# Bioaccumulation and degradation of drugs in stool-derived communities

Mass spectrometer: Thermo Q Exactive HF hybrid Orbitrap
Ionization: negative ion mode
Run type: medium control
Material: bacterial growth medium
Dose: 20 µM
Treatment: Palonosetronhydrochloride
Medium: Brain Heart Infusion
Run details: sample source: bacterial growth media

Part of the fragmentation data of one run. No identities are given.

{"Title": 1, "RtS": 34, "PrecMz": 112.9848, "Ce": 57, "mz_values": [68.995, 112.985], "intensity_values": [999, 41]}

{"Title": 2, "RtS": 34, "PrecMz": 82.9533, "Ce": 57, "mz_values": [82.953, 66.958], "intensity_values": [999, 117]}

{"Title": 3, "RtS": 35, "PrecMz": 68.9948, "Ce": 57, "mz_values": [68.995, 57.799, 55.645, 56.074, 54.933], "intensity_values": [999, 65, 54, 53, 44]}

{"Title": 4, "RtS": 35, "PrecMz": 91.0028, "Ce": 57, "mz_values": [53.412], "intensity_values": [999]}

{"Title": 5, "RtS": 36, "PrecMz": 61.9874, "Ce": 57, "mz_values": [61.987], "intensity_values": [999]}

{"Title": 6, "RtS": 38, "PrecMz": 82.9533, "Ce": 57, "mz_values": [82.953, 66.958], "intensity_values": [999, 124]}

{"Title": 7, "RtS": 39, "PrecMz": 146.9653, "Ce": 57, "mz_values": [61.987, 102.948, 87.924, 123.946, 105.935], "intensity_values": [999, 214, 105, 69, 40]}

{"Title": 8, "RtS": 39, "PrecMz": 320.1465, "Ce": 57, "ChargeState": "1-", "mz_values": [61.987, 257.150, 186.191, 262.305], "intensity_values": [999, 105, 70, 69]}

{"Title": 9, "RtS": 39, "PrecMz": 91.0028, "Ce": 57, "mz_values": [50.321, 62.609, 74.078], "intensity_values": [999, 928, 850]}

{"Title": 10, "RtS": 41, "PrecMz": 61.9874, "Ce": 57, "mz_values": [61.987], "intensity_values": [999]}

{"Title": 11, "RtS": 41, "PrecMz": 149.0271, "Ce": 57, "mz_values": [149.027, 57.194, 135.272, 53.061, 57.156, 78.277, 98.249, 119.242, 62.229], "intensity_values": [999, 953, 880, 866, 863, 845, 811, 791, 748]}

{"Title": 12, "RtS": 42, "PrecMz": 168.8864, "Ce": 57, "mz_values": [122.893, 61.987], "intensity_values": [999, 225]}

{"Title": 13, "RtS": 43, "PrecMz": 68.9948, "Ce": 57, "mz_values": [68.995], "intensity_values": [999]}

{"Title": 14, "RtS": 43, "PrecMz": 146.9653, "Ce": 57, "mz_values": [61.987, 102.948, 87.924, 123.946, 117.016], "intensity_values": [999, 73, 66, 35, 30]}

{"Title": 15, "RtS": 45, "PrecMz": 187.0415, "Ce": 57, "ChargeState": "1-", "mz_values": [115.020, 187.042, 142.964, 71.013, 99.925, 152.128, 93.102], "intensity_values": [999, 744, 86, 60, 42, 42, 33]}

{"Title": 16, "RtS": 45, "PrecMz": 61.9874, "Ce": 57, "mz_values": [61.987], "intensity_values": [999]}

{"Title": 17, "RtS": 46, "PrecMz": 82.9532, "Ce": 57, "mz_values": [82.953, 66.958], "intensity_values": [999, 124]}

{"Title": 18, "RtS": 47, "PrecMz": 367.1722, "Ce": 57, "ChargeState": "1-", "mz_values": [183.082, 129.149, 139.091, 364.304, 318.136, 68.939], "intensity_values": [999, 212, 183, 182, 172, 137]}

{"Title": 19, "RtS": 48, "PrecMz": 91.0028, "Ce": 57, "mz_values": [60.664, 51.039, 76.663], "intensity_values": [999, 884, 779]}

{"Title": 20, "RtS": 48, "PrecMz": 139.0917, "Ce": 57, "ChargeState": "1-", "mz_values": [139.092, 111.007, 78.951], "intensity_values": [999, 190, 115]}

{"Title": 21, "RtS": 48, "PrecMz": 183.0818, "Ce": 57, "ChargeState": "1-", "mz_values": [183.082, 139.092], "intensity_values": [999, 910]}

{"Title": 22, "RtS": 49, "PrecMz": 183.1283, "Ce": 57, "mz_values": [139.092], "intensity_values": [999]}

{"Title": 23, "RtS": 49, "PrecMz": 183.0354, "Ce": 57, "mz_values": [139.092], "intensity_values": [999]}

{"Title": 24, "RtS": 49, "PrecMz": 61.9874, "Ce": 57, "mz_values": [61.987], "intensity_values": [999]}

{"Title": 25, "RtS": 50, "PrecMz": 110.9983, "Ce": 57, "mz_values": [59.754], "intensity_values": [999]}

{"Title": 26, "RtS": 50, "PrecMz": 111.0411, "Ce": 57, "mz_values": [86.940, 91.719], "intensity_values": [999, 938]}

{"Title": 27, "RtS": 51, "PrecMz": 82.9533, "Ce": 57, "mz_values": [82.953, 66.958], "intensity_values": [999, 125]}

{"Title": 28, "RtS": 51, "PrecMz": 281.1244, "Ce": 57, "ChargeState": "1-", "mz_values": [88.917, 56.046, 113.155, 103.111], "intensity_values": [999, 988, 930, 899]}

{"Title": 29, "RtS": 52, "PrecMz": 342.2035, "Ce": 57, "mz_values": [134.046, 342.204, 107.035, 129.102, 296.081, 116.071], "intensity_values": [999, 174, 117, 105, 59, 47]}

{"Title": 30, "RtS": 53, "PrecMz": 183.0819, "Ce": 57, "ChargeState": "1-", "mz_values": [183.082, 139.092, 59.052, 165.065], "intensity_values": [999, 885, 29, 28]}

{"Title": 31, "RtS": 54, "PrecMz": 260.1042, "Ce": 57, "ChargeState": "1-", "mz_values": [260.105, 113.035, 111.019, 110.011, 201.066], "intensity_values": [999, 766, 310, 239, 145]}

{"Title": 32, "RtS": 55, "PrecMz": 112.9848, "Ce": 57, "mz_values": [68.995, 112.985], "intensity_values": [999, 36]}

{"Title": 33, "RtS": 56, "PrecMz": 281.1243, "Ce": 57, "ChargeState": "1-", "mz_values": [61.987, 270.341, 137.756, 69.193, 69.119, 60.914], "intensity_values": [999, 191, 182, 170, 170, 161]}

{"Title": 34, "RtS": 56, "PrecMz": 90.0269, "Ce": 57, "mz_values": [90.027, 72.016, 59.116, 56.497, 69.068, 50.158], "intensity_values": [999, 38, 37, 36, 32, 29]}

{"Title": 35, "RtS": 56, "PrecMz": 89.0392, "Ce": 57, "mz_values": [71.013, 87.008, 62.580, 52.378, 56.759], "intensity_values": [999, 779, 383, 372, 345]}

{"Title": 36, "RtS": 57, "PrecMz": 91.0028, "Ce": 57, "mz_values": [91.028], "intensity_values": [999]}

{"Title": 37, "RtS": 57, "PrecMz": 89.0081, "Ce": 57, "mz_values": [71.013, 87.008, 78.784, 50.274, 55.881, 60.186], "intensity_values": [999, 580, 482, 403, 368, 344]}

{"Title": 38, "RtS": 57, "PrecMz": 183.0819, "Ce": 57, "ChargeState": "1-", "mz_values": [183.082, 139.092, 139.051, 112.985, 68.995, 116.995], "intensity_values": [999, 847, 93, 86, 58, 57]}

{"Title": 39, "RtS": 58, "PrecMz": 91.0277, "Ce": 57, "mz_values": [91.028, 72.307, 61.904, 53.438], "intensity_values": [999, 63, 62, 58]}

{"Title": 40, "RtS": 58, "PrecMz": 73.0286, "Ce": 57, "mz_values": [73.029, 64.467], "intensity_values": [999, 12]}

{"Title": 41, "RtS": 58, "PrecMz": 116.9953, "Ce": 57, "mz_values": [73.029, 99.008], "intensity_values": [999, 107]}

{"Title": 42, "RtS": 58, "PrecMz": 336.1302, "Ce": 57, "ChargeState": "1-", "mz_values": [117.019, 73.029, 218.102, 90.977], "intensity_values": [999, 285, 217, 210]}

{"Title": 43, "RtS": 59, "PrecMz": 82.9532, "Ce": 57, "mz_values": [82.953, 66.958, 50.963], "intensity_values": [999, 117, 10]}

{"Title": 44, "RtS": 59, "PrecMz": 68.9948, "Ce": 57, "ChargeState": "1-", "mz_values": [68.995, 63.681, 52.330], "intensity_values": [999, 43, 40]}

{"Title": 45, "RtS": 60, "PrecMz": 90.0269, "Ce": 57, "mz_values": [90.027, 72.016, 63.922, 88.012], "intensity_values": [999, 45, 41, 40]}

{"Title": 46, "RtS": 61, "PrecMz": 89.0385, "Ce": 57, "mz_values": [87.008], "intensity_values": [999]}

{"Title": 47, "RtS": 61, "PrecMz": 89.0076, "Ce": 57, "mz_values": [71.013, 87.008], "intensity_values": [999, 750]}

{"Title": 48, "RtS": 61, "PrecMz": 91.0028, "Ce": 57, "mz_values": [60.232, 62.798, 69.657, 55.259], "intensity_values": [999, 944, 906, 884]}

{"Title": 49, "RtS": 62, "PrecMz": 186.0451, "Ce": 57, "mz_values": [186.045, 114.024, 102.055, 51.213, 74.666], "intensity_values": [999, 801, 90, 60, 58]}

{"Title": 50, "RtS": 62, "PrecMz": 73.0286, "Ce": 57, "mz_values": [73.029, 55.491, 61.749, 61.525], "intensity_values": [999, 15, 14, 14]}

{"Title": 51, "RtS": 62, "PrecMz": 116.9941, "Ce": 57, "mz_values": [73.029, 99.008], "intensity_values": [999, 98]}

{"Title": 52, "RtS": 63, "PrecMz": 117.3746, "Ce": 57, "mz_values": [73.029, 99.008], "intensity_values": [999, 100]}

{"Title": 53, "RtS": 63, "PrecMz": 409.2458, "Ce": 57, "mz_values": [409.245, 213.123, 389.299, 167.997, 197.012], "intensity_values": [999, 328, 283, 277, 234]}

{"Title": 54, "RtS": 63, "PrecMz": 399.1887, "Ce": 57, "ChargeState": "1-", "mz_values": [130.087, 58.438, 74.818, 54.682, 53.747, 60.457], "intensity_values": [999, 755, 718, 673, 581, 569]}

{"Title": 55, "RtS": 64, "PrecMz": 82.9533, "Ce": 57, "mz_values": [82.953, 66.958], "intensity_values": [999, 114]}

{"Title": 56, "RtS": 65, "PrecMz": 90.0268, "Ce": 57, "mz_values": [90.027, 67.659, 65.421, 73.566, 56.437], "intensity_values": [999, 64, 62, 60, 55]}

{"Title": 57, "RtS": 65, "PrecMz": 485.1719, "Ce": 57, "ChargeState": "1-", "mz_values": [100.444, 325.507, 384.949, 138.306, 51.534], "intensity_values": [999, 823, 802, 743, 736]}

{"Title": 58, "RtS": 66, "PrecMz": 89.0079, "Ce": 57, "mz_values": [57.294, 56.711], "intensity_values": [999, 861]}

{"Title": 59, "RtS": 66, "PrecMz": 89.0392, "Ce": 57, "mz_values": [71.013, 87.008, 58.901], "intensity_values": [999, 656, 604]}

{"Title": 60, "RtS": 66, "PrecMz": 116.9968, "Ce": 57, "mz_values": [73.029, 99.008], "intensity_values": [999, 80]}
